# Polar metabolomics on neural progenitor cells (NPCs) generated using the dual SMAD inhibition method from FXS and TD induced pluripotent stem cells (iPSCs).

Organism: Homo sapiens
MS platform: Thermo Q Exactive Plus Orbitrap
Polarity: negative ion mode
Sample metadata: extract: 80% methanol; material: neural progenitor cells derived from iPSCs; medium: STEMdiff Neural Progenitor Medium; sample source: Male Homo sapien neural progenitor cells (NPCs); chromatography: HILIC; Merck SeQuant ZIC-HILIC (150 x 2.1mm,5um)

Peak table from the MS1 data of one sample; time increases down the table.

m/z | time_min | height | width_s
126.002 | 8.23 | 2.2e5 | 13
108.044 | 8.23 | 2.1e5 | 8
257.116 | 8.23 | 2.0e5 | 13
355.980 | 8.23 | 1.6e5 | 17
145.042 | 8.23 | 1.5e5 | 6
270.111 | 8.23 | 1.4e5 | 4
278.999 | 8.23 | 6.8e5 | 12
374.042 | 8.23 | 2.5e5 | 10
306.027 | 8.23 | 2.2e5 | 8
343.076 | 8.25 | 7.0e5 | 10
356.976 | 8.25 | 6.7e5 | 16
379.069 | 8.25 | 5.7e5 | 23
373.039 | 8.25 | 4.1e5 | 7
175.098 | 8.25 | 4.0e5 | 7
174.999 | 8.25 | 3.6e5 | 10
241.084 | 8.25 | 3.2e5 | 11
134.046 | 8.25 | 3.0e5 | 20
176.082 | 8.25 | 2.7e5 | 16
175.038 | 8.25 | 2.7e5 | 8
459.170 | 8.25 | 2.4e5 | 16
367.052 | 8.25 | 2.4e5 | 16
149.054 | 8.25 | 1.9e5 | 10
127.003 | 8.25 | 1.7e5 | 10
322.022 | 8.25 | 1.6e5 | 7
378.073 | 8.25 | 1.6e5 | 18
221.104 | 8.25 | 1.5e5 | 4
137.071 | 8.25 | 1.3e5 | 8
80.964 | 8.28 | 6.4e5 | 61
160.062 | 8.28 | 5.2e5 | 11
162.077 | 8.28 | 3.6e5 | 17
175.035 | 8.28 | 3.5e5 | 8
104.024 | 8.28 | 3.0e5 | 11
73.028 | 8.28 | 2.7e5 | 58
278.002 | 8.28 | 2.5e5 | 11
76.003 | 8.28 | 2.4e5 | 14
314.117 | 8.28 | 2.2e5 | 16
126.030 | 8.28 | 2.2e5 | 14
115.050 | 8.28 | 2.1e5 | 58
168.041 | 8.28 | 2.0e5 | 7
201.089 | 8.28 | 1.9e5 | 14
99.055 | 8.28 | 1.9e5 | 18
376.102 | 8.28 | 1.8e5 | 12
217.084 | 8.28 | 1.7e5 | 7
371.083 | 8.28 | 1.6e5 | 8
187.098 | 8.28 | 1.6e5 | 8
153.066 | 8.28 | 1.5e5 | 8
215.057 | 8.28 | 1.4e5 | 7
481.165 | 8.28 | 2.1e5 | 15
329.087 | 8.28 | 1.2e5 | 17
93.008 | 8.30 | 1.1e6 | 11
90.008 | 8.30 | 1.0e6 | 7
113.034 | 8.30 | 9.5e5 | 13
86.023 | 8.30 | 8.8e5 | 54
160.051 | 8.30 | 8.7e5 | 11
138.066 | 8.30 | 6.8e5 | 14
123.019 | 8.30 | 6.5e5 | 11
210.078 | 8.30 | 5.4e5 | 8
135.055 | 8.30 | 5.3e5 | 16
120.019 | 8.30 | 5.1e5 | 8
152.046 | 8.30 | 5.0e5 | 16
204.089 | 8.30 | 4.6e5 | 8
183.067 | 8.30 | 4.5e5 | 17
117.020 | 8.30 | 4.2e5 | 7
89.013 | 8.30 | 4.2e5 | 16
159.030 | 8.30 | 4.0e5 | 8
211.073 | 8.30 | 3.8e5 | 8
164.082 | 8.30 | 3.6e5 | 17
110.043 | 8.30 | 3.6e5 | 20
119.060 | 8.30 | 3.4e5 | 18
177.041 | 8.30 | 3.4e5 | 10
176.046 | 8.30 | 3.4e5 | 11
135.019 | 8.30 | 3.3e5 | 8
115.014 | 8.30 | 3.3e5 | 13
199.073 | 8.30 | 3.3e5 | 7
135.067 | 8.30 | 3.2e5 | 11
98.035 | 8.30 | 3.2e5 | 7
155.035 | 8.30 | 3.1e5 | 7
158.071 | 8.30 | 3.1e5 | 13
199.062 | 8.30 | 3.0e5 | 11
203.057 | 8.30 | 3.0e5 | 7
97.003 | 8.30 | 2.9e5 | 7
137.046 | 8.30 | 2.9e5 | 10
169.051 | 8.30 | 2.6e5 | 7
172.051 | 8.30 | 2.3e5 | 16
185.046 | 8.30 | 2.3e5 | 10
141.030 | 8.30 | 2.3e5 | 6
188.093 | 8.30 | 2.3e5 | 13
189.041 | 8.30 | 2.3e5 | 7
149.035 | 8.30 | 2.3e5 | 7
213.078 | 8.30 | 2.2e5 | 7
178.073 | 8.30 | 2.2e5 | 8
215.093 | 8.30 | 2.2e5 | 7
187.073 | 8.30 | 2.1e5 | 7
122.071 | 8.30 | 2.1e5 | 7
115.029 | 8.30 | 2.1e5 | 11
122.024 | 8.30 | 2.0e5 | 23
117.045 | 8.30 | 2.0e5 | 11
182.056 | 8.30 | 1.9e5 | 11
94.040 | 8.30 | 1.8e5 | 8
164.065 | 8.30 | 1.7e5 | 10
